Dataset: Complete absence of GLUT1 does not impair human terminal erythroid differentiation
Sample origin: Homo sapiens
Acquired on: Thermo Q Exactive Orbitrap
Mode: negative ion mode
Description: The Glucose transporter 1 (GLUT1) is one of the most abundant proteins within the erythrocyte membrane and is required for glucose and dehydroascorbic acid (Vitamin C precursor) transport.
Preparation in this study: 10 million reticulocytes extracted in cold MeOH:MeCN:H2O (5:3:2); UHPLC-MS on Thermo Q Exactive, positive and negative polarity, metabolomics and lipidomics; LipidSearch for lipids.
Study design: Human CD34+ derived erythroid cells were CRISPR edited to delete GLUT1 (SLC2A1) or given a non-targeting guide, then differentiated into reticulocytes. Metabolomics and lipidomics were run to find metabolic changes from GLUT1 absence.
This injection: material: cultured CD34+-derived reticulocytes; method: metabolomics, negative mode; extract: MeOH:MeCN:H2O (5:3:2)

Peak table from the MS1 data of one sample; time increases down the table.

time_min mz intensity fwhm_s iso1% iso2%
0.68 634.9317 1.3e4 4 - -
0.68 620.9159 1.3e4 4 - -
0.68 486.9367 1.2e4 5 - -
0.68 606.9001 1.2e4 4 - -
0.68 636.8895 1.1e4 5 - -
0.68 516.9269 1.0e4 3 - -
0.68 458.9053 9.7e3 6 - -
0.68 376.9023 9.0e3 9 - -
0.68 606.0075 9.0e3 3 - -
0.68 556.8835 8.7e3 5 - -
0.68 502.9117 8.5e3 4 - -
0.68 488.8961 8.2e3 5 - -
0.68 448.9402 7.1e3 2 - -
0.68 692.9518 6.9e3 2 - -
0.68 167.0366 6.1e3 46 - -
0.69 404.8957 1.6e4 7 - -
0.69 662.9627 1.2e4 3 - -
0.69 740.9805 9.5e3 3 - -
0.69 488.8572 6.5e3 6 - -
0.69 399.9541 5.7e3 5 - -
0.70 480.9536 5.7e4 5 - -
0.70 590.9882 5.5e4 4 13 -
0.70 470.9872 4.9e4 4 - -
0.70 552.9903 4.7e4 4 - -
0.70 576.9724 4.7e4 4 16 -
0.70 606.9623 4.3e4 4 - -
0.70 496.9277 4.1e4 5 - -
0.70 619.0194 3.8e4 3 - -
0.70 592.9465 3.4e4 4 - -
0.70 551.0320 3.4e4 5 - -
0.70 548.9411 3.1e4 5 - -
0.70 658.9764 3.1e4 3 - -
0.70 672.9920 3.0e4 3 - -
0.70 634.9933 2.7e4 4 - -
0.70 687.0070 2.6e4 3 - -
0.70 688.9656 2.6e4 4 - -
0.70 674.9500 2.3e4 3 - -
0.70 564.9149 2.2e4 6 - -
0.70 500.9147 2.0e4 5 - -
0.70 630.9447 1.8e4 5 - -
0.70 646.9187 1.7e4 5 - -
0.70 701.0227 1.6e4 3 - -
0.70 398.9869 1.6e4 6 - -
0.70 616.9288 1.5e4 5 - -
0.70 390.9186 1.5e4 5 - -
0.70 633.0353 1.5e4 4 - -
0.70 716.9965 1.4e4 3 - -
0.70 784.9842 1.4e4 3 - -
0.70 636.9520 1.4e4 4 - -
0.70 649.0082 1.3e4 4 - -
0.70 770.9684 1.1e4 3 - -
0.70 704.9399 1.1e4 3 - -
0.70 754.9950 1.1e4 2 - -
0.70 726.9653 1.1e4 3 - -
0.70 390.9425 1.1e4 5 - -
0.70 338.9055 1.0e4 7 - -
0.70 546.9619 9.6e3 3 - -
0.70 676.9079 9.2e3 4 - -
0.70 728.9239 8.8e3 4 - -
0.70 404.9579 8.8e3 6 - -
0.70 608.8579 7.9e3 6 - -
0.70 466.9742 7.8e3 4 - -
0.70 600.9336 7.6e3 5 - -
0.70 458.8680 7.3e3 7 - -
0.70 540.9098 7.2e3 4 - -
0.70 410.9873 6.3e3 3 - -
0.71 360.9530 6.9e4 5 - -
0.71 306.9812 6.7e4 5 - -
0.71 292.9656 6.6e4 6 - -
0.71 538.9746 6.3e4 4 - -
0.71 456.9717 6.0e4 4 - -
0.71 442.9559 6.0e4 5 - -
0.71 524.9589 5.9e4 4 13 -
0.71 346.9373 5.9e4 7 - -
0.71 605.0039 5.6e4 4 - -
0.71 510.9430 4.7e4 4 - -
0.71 620.9777 4.7e4 3 - -
0.71 428.9402 4.6e4 5 - -
0.71 320.9968 4.2e4 6 - -
0.71 402.9998 4.0e4 6 - -
0.71 562.9565 3.6e4 4 - -
0.71 578.9308 3.4e4 5 - -
0.71 414.9247 3.0e4 7 - -
0.71 248.9964 3.0e4 7 - -
0.71 316.9840 3.0e4 8 - -
0.71 485.0029 2.9e4 4 - -
0.71 660.9345 2.5e4 4 - -
0.71 644.9602 2.4e4 4 - -
0.71 702.9810 2.4e4 3 - -
0.71 210.9619 2.3e4 7 - -
0.71 181.0083 2.2e4 7 - -
0.71 540.9329 1.9e4 4 - -
0.71 622.9361 1.7e4 3 - -
0.71 568.9641 1.5e4 2 - -
0.71 554.9481 1.4e4 4 - -
0.71 526.9169 1.3e4 5 - -
0.71 756.9536 1.3e4 2 - -
0.71 608.9206 1.3e4 4 - -
0.71 384.9715 1.2e4 8 - -
0.71 742.9382 1.2e4 3 - -
